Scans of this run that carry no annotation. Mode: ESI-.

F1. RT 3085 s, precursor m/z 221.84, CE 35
80.93	67
96.94	99
125.13	40
150.33	44
163.08	34
164.99	38
174.86	88
177.10	307
178.24	84
178.92	20
200.97	55
203.08	86
203.95	999
206.30	33
207.09	69
221.70	62

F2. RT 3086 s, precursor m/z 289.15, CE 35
227.25	28
243.03	23
245.15	63
253.12	77
255.13	45
271.19	999

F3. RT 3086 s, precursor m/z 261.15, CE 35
215.01	31
217.09	53
225.30	38
243.13	999
245.18	22

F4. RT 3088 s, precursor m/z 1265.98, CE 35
843.95	91
1105.97	999
1213.23	111
1222.97	66
1247.28	54

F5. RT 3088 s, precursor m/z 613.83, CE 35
264.96	168
325.23	138
350.20	190
359.23	411
367.17	402
375.90	548
385.09	290
389.07	64
413.33	170
453.16	250
488.99	636
493.42	71
510.94	317
511.71	325
517.38	233
519.36	331
526.00	148
538.53	126
549.93	436
551.16	414
552.01	200
561.14	579
564.18	198
567.96	120
569.56	163
570.59	207
572.13	161
577.38	118
578.27	297
590.88	90
592.81	450
595.49	791
596.34	999
604.45	78
605.26	605
613.54	118

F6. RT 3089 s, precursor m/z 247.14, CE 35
203.09	30
210.87	23
229.22	999
231.03	20

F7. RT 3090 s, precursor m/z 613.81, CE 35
311.14	193
323.97	221
338.88	70
355.26	77
362.89	171
395.28	146
399.26	340
413.32	65
419.68	134
457.36	88
506.64	237
515.03	75
517.21	462
526.11	71
534.73	910
540.24	118
541.97	373
550.23	232
562.05	229
567.36	911
568.04	329
569.56	258
577.36	904
578.52	484
590.79	86
594.94	139
595.87	999
596.76	557
599.04	92

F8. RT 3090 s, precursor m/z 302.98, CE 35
241.14	46
267.16	58
285.04	999

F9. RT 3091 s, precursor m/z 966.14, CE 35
672.51	44
806.19	999
818.17	55
859.92	37
901.54	85
903.59	62
919.62	638
922.55	48
942.33	118
944.23	151

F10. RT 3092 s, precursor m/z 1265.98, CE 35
792.34	52
906.12	553
924.19	358
1105.93	999
1207.99	321
1266.10	616

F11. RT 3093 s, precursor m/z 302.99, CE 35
267.24	29
285.04	999

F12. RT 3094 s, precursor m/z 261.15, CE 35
215.02	52
217.05	39
243.23	999

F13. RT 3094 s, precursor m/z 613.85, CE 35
310.79	267
325.22	203
334.90	431
357.48	164
369.14	730
394.39	105
398.24	356
446.01	219
461.85	70
465.40	45
476.97	89
491.09	217
496.32	317
505.28	89
507.59	144
513.06	105
518.05	163
525.01	65
526.82	338
529.93	143
531.50	262
540.62	999
546.48	127
552.19	79
558.26	130
567.61	183
569.19	98
569.85	110
573.89	247
584.16	641
593.06	121
595.05	313
596.06	528
604.30	262

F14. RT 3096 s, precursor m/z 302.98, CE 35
256.97	21
259.22	27
267.27	38
284.51	30
285.15	999

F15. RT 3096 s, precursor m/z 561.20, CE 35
211.23	86
229.85	56
306.10	104
377.46	274
413.37	175
416.66	192
421.17	150
434.98	48
443.02	81
445.23	114
446.55	69
461.00	112
464.37	176
465.19	56
487.30	280
493.45	68
496.84	78
501.43	404
503.12	65
507.51	69
514.10	65
514.97	556
515.60	26
516.86	503
517.73	78
520.04	43
524.42	157
531.36	180
533.97	433
539.06	74
542.83	999
544.14	108
551.50	197
552.11	128
560.98	179

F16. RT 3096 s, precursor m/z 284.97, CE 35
98.76	41
125.15	26
169.02	28
173.99	33
176.93	22
181.22	28
222.93	23
225.06	105
227.05	57
238.95	47
240.34	73
241.15	155
248.90	27
257.23	65
265.27	21
267.09	999
268.94	672
270.05	104

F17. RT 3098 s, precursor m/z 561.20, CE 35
230.98	85
261.17	45
295.75	225
304.67	45
417.17	87
441.06	202
441.81	65
453.48	55
464.93	317
472.89	109
482.62	88
488.02	75
493.04	259
498.15	79
503.07	239
514.91	999
516.95	345
517.81	109
519.72	160
522.72	240
525.05	279
526.19	241
529.05	167
540.37	139
541.07	83
542.59	608
543.19	738
543.82	96
551.77	147
553.03	91

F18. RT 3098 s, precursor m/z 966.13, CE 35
806.19	999
878.71	135
894.08	308
913.78	301
929.95	85
947.68	171
957.29	207
958.55	229

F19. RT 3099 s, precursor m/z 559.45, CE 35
215.16	97
235.25	139
274.63	32
295.08	99
331.19	35
347.61	80
358.76	47
382.52	31
403.02	59
446.00	59
450.43	29
458.85	128
459.89	29
463.31	185
468.74	67
490.74	27
491.90	41
496.26	82
513.06	270
515.36	262
521.22	29
529.09	90
536.17	184
540.92	999
550.11	145

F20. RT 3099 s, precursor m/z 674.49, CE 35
493.45	112
502.34	85
509.92	86
514.09	134
547.26	198
565.28	93
578.18	168
602.31	149
610.30	223
611.39	218
619.98	41
620.87	164
627.35	212
628.07	214
638.27	172
639.23	279
642.32	156
656.06	999
656.95	594
666.00	53

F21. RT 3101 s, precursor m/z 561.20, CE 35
193.77	139
230.26	83
288.04	75
302.92	73
305.96	71
359.20	126
391.22	122
409.32	62
410.74	136
445.59	47
465.19	54
469.27	37
475.97	150
477.09	54
479.17	29
486.96	27
489.18	90
492.96	126
497.09	148
514.66	761
515.58	199
516.22	80
517.05	163
518.05	72
524.01	155
525.34	36
526.06	99
528.35	100
530.87	41
543.08	999
543.98	330
558.38	75

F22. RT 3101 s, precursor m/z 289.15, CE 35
187.16	23
227.11	51
243.07	23
245.06	49
253.16	142
255.37	23
271.24	999
273.24	25

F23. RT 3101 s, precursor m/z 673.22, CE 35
360.10	52
396.22	335
433.17	59
455.67	267
481.51	62
499.14	55
515.04	396
537.57	207
557.87	159
581.24	535
587.23	124
589.05	33
592.97	269
604.90	43
607.26	79
611.62	79
623.15	229
627.14	999
629.09	194
631.14	353
637.14	460
649.53	176
655.02	816
655.86	217
656.70	149
657.42	89
663.85	72

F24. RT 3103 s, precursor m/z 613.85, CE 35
240.26	84
279.91	77
334.15	247
357.46	260
359.04	37
411.25	161
412.50	123
458.05	571
517.09	596
518.39	124
528.87	260
538.94	418
544.91	192
564.88	72
567.08	975
567.98	870
568.88	509
570.13	86
572.58	999
575.81	254
578.86	91
581.17	385
583.83	181
595.19	153
595.89	115
596.61	328
604.14	433
605.08	115

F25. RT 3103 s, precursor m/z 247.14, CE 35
204.03	29
210.96	25
229.09	999

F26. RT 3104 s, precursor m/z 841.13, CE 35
460.11	531
704.29	173
715.16	243
725.01	738
748.67	388
753.27	999
755.36	254
776.15	253
778.00	403
794.82	339
804.55	437
818.41	511
823.52	423
832.62	745

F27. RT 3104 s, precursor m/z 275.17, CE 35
211.33	23
231.11	62
239.26	94
257.15	999
259.15	23

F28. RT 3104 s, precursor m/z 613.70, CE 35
307.38	55
414.68	49
423.23	136
497.00	309
499.08	59
506.20	88
517.96	118
523.64	33
525.90	103
529.14	36
534.56	327
540.23	360
545.64	216
549.05	110
567.21	999
567.84	72
569.04	212
570.19	147
578.17	249
595.68	830
596.90	150
603.87	700
605.33	439

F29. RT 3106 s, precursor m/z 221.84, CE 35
79.73	50
149.08	41
159.07	878
160.10	127
175.10	28
177.15	999
178.13	563
178.95	115
193.19	97
201.21	44
202.94	201
203.87	683
204.70	243
205.32	96
221.92	100

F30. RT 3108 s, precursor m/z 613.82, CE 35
185.94	136
331.10	112
339.17	191
340.08	608
361.05	202
440.17	88
459.04	246
498.14	139
503.61	248
515.12	87
517.26	39
525.81	73
531.06	374
549.13	112
566.11	63
567.38	865
568.00	931
569.53	654
570.25	117
571.21	720
574.87	156
577.11	999
578.02	260
585.39	457
586.06	80
589.21	180
589.88	199
591.06	472
595.36	628
596.24	174

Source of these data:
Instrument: LTQ-FT (Thermo Fisher Scientific)
Sample: blank injection
Title: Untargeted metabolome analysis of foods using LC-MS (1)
